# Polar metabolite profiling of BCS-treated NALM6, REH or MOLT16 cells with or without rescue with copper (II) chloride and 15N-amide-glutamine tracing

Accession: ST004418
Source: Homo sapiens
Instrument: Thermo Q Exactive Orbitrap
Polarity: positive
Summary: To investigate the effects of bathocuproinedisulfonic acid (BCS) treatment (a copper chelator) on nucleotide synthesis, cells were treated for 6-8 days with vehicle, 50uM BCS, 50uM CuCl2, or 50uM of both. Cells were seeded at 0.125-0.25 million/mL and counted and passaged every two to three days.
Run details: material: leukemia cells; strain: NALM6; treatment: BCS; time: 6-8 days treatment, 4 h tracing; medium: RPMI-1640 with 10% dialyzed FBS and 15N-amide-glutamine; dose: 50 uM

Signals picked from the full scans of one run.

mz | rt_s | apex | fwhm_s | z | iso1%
73.028 | 619 | 1.2e5 | 17 | - | -
193.047 | 619 | 1.0e5 | 12 | - | -
129.018 | 620 | 6.1e5 | 16 | - | -
340.086 | 620 | 5.2e5 | 22 | - | -
425.053 | 620 | 4.2e5 | 13 | - | -
757.082 | 620 | 4.0e5 | 13 | - | -
427.086 | 620 | 3.6e5 | 17 | - | -
251.087 | 620 | 3.3e5 | 10 | - | -
184.066 | 620 | 2.9e5 | 13 | - | -
148.055 | 620 | 2.8e5 | 7 | - | -
256.029 | 620 | 2.6e5 | 19 | - | -
133.080 | 620 | 2.5e5 | 550 | - | -
242.065 | 620 | 2.4e5 | 23 | - | -
344.057 | 620 | 2.2e5 | 43 | - | -
532.115 | 620 | 2.2e5 | 15 | - | -
378.101 | 620 | 2.0e5 | 38 | - | -
88.039 | 620 | 1.8e5 | 22 | - | -
218.066 | 620 | 1.7e5 | 31 | - | -
301.065 | 620 | 1.5e5 | 34 | - | -
436.107 | 620 | 1.4e5 | 47 | - | -
243.049 | 620 | 1.2e5 | 41 | - | -
198.186 | 620 | 1.2e5 | 340 | - | -
254.066 | 620 | 1.1e5 | 12 | - | -
392.117 | 620 | 1.1e5 | 35 | - | -
492.093 | 620 | 9.6e4 | 12 | - | -
338.118 | 622 | 4.3e5 | 15 | - | -
203.066 | 622 | 4.1e5 | 37 | - | -
178.071 | 622 | 4.0e5 | 47 | - | -
254.086 | 622 | 3.3e5 | 15 | - | -
351.101 | 622 | 3.3e5 | 29 | - | -
187.071 | 622 | 3.0e5 | 19 | - | -
144.982 | 622 | 2.8e5 | 282 | - | -
407.094 | 622 | 2.7e5 | 12 | - | -
356.128 | 622 | 2.2e5 | 17 | - | -
354.101 | 622 | 2.1e5 | 59 | - | -
110.071 | 622 | 1.8e5 | 68 | - | -
451.118 | 622 | 1.8e5 | 25 | - | -
176.055 | 622 | 1.6e5 | 42 | - | -
185.056 | 622 | 1.6e5 | 34 | - | -
325.075 | 622 | 1.5e5 | 17 | - | -
414.058 | 622 | 1.5e5 | 17 | - | -
156.042 | 622 | 1.4e5 | 15 | - | -
409.088 | 622 | 1.3e5 | 12 | - | -
467.008 | 622 | 1.3e5 | 16 | - | -
223.092 | 622 | 9.8e4 | 37 | - | -
234.060 | 623 | 5.7e5 | 17 | - | -
232.042 | 623 | 4.9e5 | 47 | - | -
249.000 | 623 | 3.9e5 | 16 | - | -
235.092 | 623 | 3.9e5 | 19 | - | -
318.080 | 623 | 3.9e5 | 15 | - | -
239.139 | 623 | 2.7e5 | 203 | - | -
231.060 | 623 | 2.6e5 | 23 | - | -
377.081 | 623 | 2.4e5 | 12 | - | -
285.093 | 623 | 2.1e5 | 130 | - | -
305.049 | 623 | 2.0e5 | 25 | - | -
136.112 | 623 | 2.0e5 | 166 | - | -
142.050 | 623 | 1.8e5 | 50 | - | -
197.056 | 623 | 1.8e5 | 19 | - | -
155.045 | 623 | 1.8e5 | 22 | - | -
450.052 | 623 | 1.7e5 | 10 | - | -
249.044 | 623 | 1.7e5 | 10 | - | -
323.107 | 623 | 1.6e5 | 20 | - | -
409.075 | 623 | 1.5e5 | 13 | - | -
371.059 | 623 | 1.5e5 | 16 | - | -
680.474 | 623 | 1.4e5 | 54 | - | -
382.107 | 623 | 1.2e5 | 9 | - | -
290.239 | 623 | 1.2e5 | 267 | - | -
124.039 | 623 | 1.2e5 | 31 | - | -
224.055 | 623 | 1.2e5 | 17 | - | -
472.129 | 623 | 1.2e5 | 55 | - | -
219.057 | 623 | 1.1e5 | 12 | - | -
410.127 | 623 | 1.0e5 | 45 | - | -
123.100 | 623 | 1.0e5 | 63 | - | -
104.034 | 623 | 9.7e4 | 12 | - | -
164.091 | 623 | 9.0e4 | 38 | - | -
244.190 | 624 | 6.3e5 | 532 | - | -
300.070 | 624 | 6.2e5 | 15 | - | -
371.034 | 624 | 5.3e5 | 15 | - | -
699.090 | 624 | 4.5e5 | 10 | 1 | 46
390.063 | 624 | 4.3e5 | 31 | - | -
160.061 | 624 | 4.2e5 | 38 | - | -
358.096 | 624 | 3.9e5 | 25 | - | -
491.089 | 624 | 3.6e5 | 22 | - | -
162.040 | 624 | 2.6e5 | 26 | - | -
263.075 | 624 | 2.4e5 | 19 | - | -
164.085 | 624 | 2.2e5 | 49 | - | -
184.083 | 624 | 2.0e5 | 20 | - | -
228.050 | 624 | 1.5e5 | 41 | - | -
420.317 | 624 | 1.4e5 | 542 | - | -
289.054 | 624 | 1.4e5 | 28 | - | -
229.021 | 624 | 1.4e5 | 13 | - | -
449.090 | 624 | 1.3e5 | 25 | - | -
292.113 | 624 | 1.2e5 | 12 | - | -
138.091 | 624 | 1.2e5 | 111 | - | -
330.148 | 624 | 1.1e5 | 45 | - | -
284.096 | 624 | 8.7e4 | 19 | - | -
235.105 | 626 | 5.0e5 | 20 | - | -
118.079 | 626 | 4.7e5 | 68 | - | -
363.053 | 626 | 4.5e5 | 23 | - | -
368.080 | 626 | 4.5e5 | 29 | - | -
186.062 | 626 | 4.3e5 | 13 | - | -
350.049 | 626 | 3.8e5 | 13 | - | -
138.043 | 626 | 3.7e5 | 13 | - | -
248.076 | 626 | 3.7e5 | 34 | - | -
97.028 | 626 | 3.1e5 | 26 | - | -
113.023 | 626 | 2.5e5 | 26 | - | -
144.029 | 626 | 2.2e5 | 23 | - | -
492.067 | 626 | 2.2e5 | 9 | - | -
148.067 | 626 | 2.0e5 | 23 | - | -
214.082 | 626 | 1.8e5 | 13 | - | -
192.087 | 626 | 1.5e5 | 29 | - | -
259.055 | 626 | 1.5e5 | 25 | - | -
697.095 | 626 | 1.4e5 | 6 | - | -
146.980 | 626 | 1.3e5 | 97 | - | -
523.062 | 626 | 1.3e5 | 12 | - | -
332.044 | 626 | 1.2e5 | 25 | - | -
206.066 | 627 | 6.5e5 | 23 | - | -
142.026 | 627 | 6.1e5 | 16 | - | -
332.060 | 627 | 4.1e5 | 29 | - | -
140.034 | 627 | 3.0e5 | 15 | - | -
307.076 | 627 | 2.6e5 | 25 | - | -
394.107 | 627 | 2.1e5 | 10 | - | -
328.066 | 627 | 1.6e5 | 20 | - | -
272.075 | 627 | 1.6e5 | 28 | - | -
143.034 | 627 | 1.4e5 | 9 | - | -
396.112 | 627 | 1.3e5 | 31 | - | -
663.451 | 627 | 1.0e5 | 93 | - | -
181.061 | 627 | 9.2e4 | 30 | - | -
186.040 | 629 | 5.6e5 | 13 | - | -
141.018 | 629 | 4.3e5 | 23 | - | -
290.086 | 629 | 4.3e5 | 25 | - | -
273.071 | 629 | 4.0e5 | 13 | - | -
260.075 | 629 | 4.0e5 | 35 | - | -
169.013 | 629 | 3.5e5 | 12 | - | -
247.055 | 629 | 3.3e5 | 20 | - | -
366.064 | 629 | 2.9e5 | 12 | - | -
262.102 | 629 | 2.6e5 | 25 | - | -
277.065 | 629 | 2.1e5 | 25 | - | -
554.089 | 629 | 1.4e5 | 9 | - | -
114.055 | 629 | 1.3e5 | 50 | - | -
415.118 | 629 | 1.3e5 | 15 | - | -
443.081 | 629 | 1.1e5 | 7 | - | -
356.081 | 629 | 1.0e5 | 7 | - | -
102.091 | 629 | 9.3e4 | 250 | - | -
221.077 | 630 | 6.3e5 | 35 | - | -
409.109 | 630 | 4.1e5 | 18 | - | -
353.106 | 630 | 2.5e5 | 40 | - | -
191.019 | 630 | 1.9e5 | 9 | - | -
426.067 | 630 | 1.7e5 | 13 | - | -
411.103 | 630 | 1.7e5 | 15 | - | -
441.034 | 630 | 1.6e5 | 12 | - | -
182.045 | 630 | 1.6e5 | 15 | - | -
251.185 | 630 | 1.3e5 | 504 | - | -
171.040 | 630 | 1.2e5 | 16 | - | -
355.096 | 630 | 9.7e4 | 10 | - | -
128.107 | 630 | 9.6e4 | 197 | - | -
228.232 | 630 | 8.6e4 | 238 | - | -
244.044 | 632 | 3.0e5 | 23 | - | -
449.033 | 632 | 2.3e5 | 12 | - | -
253.008 | 632 | 2.2e5 | 15 | - | -
375.088 | 632 | 1.9e5 | 41 | - | -
367.096 | 632 | 1.1e5 | 53 | - | -
456.078 | 632 | 1.0e5 | 16 | - | -
460.038 | 632 | 1.0e5 | 6 | - | -
127.039 | 632 | 7.4e4 | 13 | - | -
439.019 | 633 | 1.9e5 | 12 | - | -
268.102 | 633 | 1.5e5 | 48 | - | -
421.107 | 633 | 1.0e5 | 39 | - | -
287.038 | 633 | 9.2e4 | 16 | - | -
391.085 | 633 | 7.4e4 | 24 | - | -
245.112 | 635 | 3.4e5 | 13 | - | -
187.021 | 635 | 2.0e5 | 16 | - | -
70.065 | 635 | 1.5e5 | 10 | - | -
461.015 | 635 | 1.4e5 | 13 | - | -
250.055 | 635 | 1.3e5 | 16 | - | -
290.049 | 635 | 9.9e4 | 19 | - | -
229.198 | 635 | 9.6e4 | 181 | - | -
103.058 | 635 | 8.4e4 | 40 | - | -
172.141 | 635 | 7.2e4 | 39 | - | -
264.070 | 636 | 5.5e5 | 38 | - | -
209.003 | 636 | 2.8e5 | 31 | - | -
359.068 | 636 | 2.5e5 | 18 | - | -
485.093 | 636 | 1.3e5 | 16 | - | -
243.026 | 638 | 3.6e5 | 15 | - | -
484.095 | 638 | 3.3e5 | 16 | - | -
333.104 | 638 | 2.1e5 | 13 | - | -
248.087 | 638 | 1.6e5 | 18 | - | -
377.165 | 638 | 9.9e4 | 101 | - | -
198.149 | 638 | 7.7e4 | 244 | - | -
330.081 | 638 | 7.6e4 | 19 | - | -
260.052 | 638 | 6.9e4 | 9 | - | -
183.040 | 638 | 6.3e4 | 7 | - | -
283.018 | 639 | 4.3e5 | 15 | - | -
201.051 | 639 | 1.8e5 | 15 | - | -
190.050 | 639 | 1.2e5 | 498 | - | -
234.076 | 639 | 1.2e5 | 38 | - | -
102.128 | 639 | 1.0e5 | 104 | - | -
261.036 | 639 | 6.8e4 | 13 | - | -
357.054 | 641 | 2.7e5 | 10 | - | -
371.128 | 641 | 1.8e5 | 31 | - | -
